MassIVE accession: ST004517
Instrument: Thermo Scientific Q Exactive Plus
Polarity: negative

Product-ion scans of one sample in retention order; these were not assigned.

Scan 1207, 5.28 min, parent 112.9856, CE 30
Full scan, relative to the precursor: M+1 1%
53.3531 86
56.5711 95
64.5307 100
68.8729 96
84.3662 82

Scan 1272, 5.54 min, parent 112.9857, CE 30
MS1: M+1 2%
57.0278 100
74.5441 91

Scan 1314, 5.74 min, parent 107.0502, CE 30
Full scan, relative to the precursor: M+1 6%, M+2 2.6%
53.1654 80
55.9122 70
70.6120 100
75.2776 73
76.6459 77
78.2458 58
83.6716 64

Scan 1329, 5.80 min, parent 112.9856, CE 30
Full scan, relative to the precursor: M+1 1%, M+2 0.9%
57.2571 91
63.9381 85
69.1353 98
74.3171 97
89.5493 100

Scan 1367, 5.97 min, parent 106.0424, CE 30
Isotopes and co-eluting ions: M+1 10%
58.7372 100
58.7747 87
90.3646 93

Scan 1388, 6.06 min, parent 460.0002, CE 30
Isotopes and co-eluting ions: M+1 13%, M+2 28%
61.9883 100
252.0462 3
313.0348 5
328.0578 7
329.0676 4
460.0004 2

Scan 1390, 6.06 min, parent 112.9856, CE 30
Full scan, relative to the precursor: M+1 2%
53.2779 76
55.7210 100
93.3752 85
93.3822 94
101.0915 92

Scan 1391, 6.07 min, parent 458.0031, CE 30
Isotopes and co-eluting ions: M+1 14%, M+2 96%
61.9883 100
458.0040 3

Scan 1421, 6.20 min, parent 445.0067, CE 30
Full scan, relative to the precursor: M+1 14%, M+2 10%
68.0258 12
68.0299 13
83.9038 3
120.1304 4
361.0281 10
363.0252 5
399.0012 100
400.0059 4
445.0120 4

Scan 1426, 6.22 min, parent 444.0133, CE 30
68.0585 16
68.0624 46
134.9498 10
360.0340 11
361.0256 15
397.0068 12
398.0071 100
399.0006 85

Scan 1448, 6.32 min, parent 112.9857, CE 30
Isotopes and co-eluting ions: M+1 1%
53.6843 86
63.7538 94
64.1051 100
90.2510 99
103.5739 100
103.7593 95

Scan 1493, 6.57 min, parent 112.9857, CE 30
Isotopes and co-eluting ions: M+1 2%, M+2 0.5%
60.6847 21
96.0274 20
97.4415 100
107.1410 19

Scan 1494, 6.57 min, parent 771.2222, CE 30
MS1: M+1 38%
124.9557 3
151.0040 12
163.0892 3
178.9992 9
255.0311 8
271.0243 18
300.0277 86
301.0353 60
301.0692 5
302.0386 6
312.0086 3
719.4518 3
771.2214 100

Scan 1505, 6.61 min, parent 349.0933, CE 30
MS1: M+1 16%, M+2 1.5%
61.9885 4
100.8752 4
100.8916 4
109.0296 9
125.0243 79
137.0244 100
138.0324 9
139.0402 20
151.0403 5
153.0548 5
164.0112 26
165.0192 21
167.0350 8
178.0273 11
183.0297 33
193.0505 11
195.0295 31
261.1168 6
272.0704 5
284.0327 8
299.0556 31
331.0821 70
332.0839 6
349.0949 56

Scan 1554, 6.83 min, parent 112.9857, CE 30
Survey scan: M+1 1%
51.3012 100
71.7727 96
87.5558 89

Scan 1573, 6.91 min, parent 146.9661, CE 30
61.9884 100
67.0184 3
87.9252 10
90.0675 4
102.9486 14

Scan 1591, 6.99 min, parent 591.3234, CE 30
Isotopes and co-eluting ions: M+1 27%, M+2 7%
59.0134 86
96.9433 86
155.9664 100
166.8084 98
178.2198 80
180.0112 90
439.1176 98

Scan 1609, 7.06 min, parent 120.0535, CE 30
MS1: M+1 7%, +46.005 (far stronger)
91.0812 100
110.8134 94

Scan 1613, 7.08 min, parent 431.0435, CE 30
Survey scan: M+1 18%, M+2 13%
71.0379 2
78.9889 2
119.0505 6
120.0129 3
121.0661 3
165.0556 4
202.9797 3
218.9765 8
220.9904 63
221.0113 3
236.9854 37
239.0023 3
239.8461 3
264.9803 29
282.9915 6
288.1287 3
341.0454 3
367.0285 4
385.0379 100
385.0879 3
386.0412 8
403.0479 3

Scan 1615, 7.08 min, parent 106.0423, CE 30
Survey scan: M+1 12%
52.0673 99
104.0662 100

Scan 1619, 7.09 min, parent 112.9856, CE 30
55.5604 11
67.7875 100
67.7914 27
81.4550 14
84.1945 14
95.9275 13
97.4377 49
111.0434 15

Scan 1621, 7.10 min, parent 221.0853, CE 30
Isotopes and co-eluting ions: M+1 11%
133.0692 100
218.9759 3
221.0854 30

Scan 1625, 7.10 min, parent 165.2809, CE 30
106.0423 3
119.0501 55
120.0535 4
121.0299 3
121.0658 100
122.0692 8

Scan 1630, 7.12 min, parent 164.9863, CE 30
106.0423 3
119.0502 57
121.0297 3
121.0658 100
122.0692 3

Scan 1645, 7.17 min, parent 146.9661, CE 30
60.9497 4
61.9884 100
87.9250 11
102.9488 23

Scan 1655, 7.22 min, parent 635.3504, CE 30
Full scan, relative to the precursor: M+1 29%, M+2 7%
71.0866 93
122.9480 88
147.8665 100
168.1473 91
239.7955 98

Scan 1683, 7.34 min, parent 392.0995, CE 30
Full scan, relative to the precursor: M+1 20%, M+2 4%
61.9884 100

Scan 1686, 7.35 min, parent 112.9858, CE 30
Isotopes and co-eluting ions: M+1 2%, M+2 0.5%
51.0868 76
62.5466 80
73.4885 87
102.9055 100
103.6178 82

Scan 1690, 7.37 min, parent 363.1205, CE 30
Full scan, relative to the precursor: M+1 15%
61.9884 100
300.1252 4

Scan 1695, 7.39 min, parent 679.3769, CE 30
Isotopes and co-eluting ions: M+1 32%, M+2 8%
50.4591 42
61.9883 100
71.1494 41
159.7389 47
205.2753 46
605.6678 54

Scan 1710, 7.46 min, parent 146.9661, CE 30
58.9588 5
61.9884 100
87.9254 9
102.9488 31
123.9465 5

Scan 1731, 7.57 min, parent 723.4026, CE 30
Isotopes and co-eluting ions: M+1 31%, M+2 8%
61.9885 100
164.7979 60
279.8141 66
281.3071 61
352.7105 75
699.8188 72

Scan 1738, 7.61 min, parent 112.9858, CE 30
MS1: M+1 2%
62.8327 19
68.2871 100
97.4372 31
97.4426 35

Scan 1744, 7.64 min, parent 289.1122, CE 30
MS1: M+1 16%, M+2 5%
96.9600 100
289.1117 46

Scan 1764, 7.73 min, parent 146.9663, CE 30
61.9884 100
74.0553 3
87.9252 7
90.9340 5
102.9486 19
121.9080 3
123.9461 5
138.0797 3

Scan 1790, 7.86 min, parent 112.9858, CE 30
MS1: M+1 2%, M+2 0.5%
71.8194 73
97.4401 100
102.6061 85

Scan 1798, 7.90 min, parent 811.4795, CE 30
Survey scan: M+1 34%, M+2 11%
61.9881 83
90.8637 61
118.1313 61
166.1274 77
192.8339 71
772.8081 100

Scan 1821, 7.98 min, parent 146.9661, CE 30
61.9884 100
87.9255 4
90.9339 3
102.9488 15
122.1154 3
123.9466 4

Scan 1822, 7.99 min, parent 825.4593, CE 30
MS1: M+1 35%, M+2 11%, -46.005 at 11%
437.6827 83
491.7973 100
558.8569 90
620.6508 99
671.7838 95
727.2191 93

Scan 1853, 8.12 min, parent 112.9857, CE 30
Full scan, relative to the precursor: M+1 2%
60.4415 100
60.7745 82
81.5983 92
89.3956 92
110.8955 100
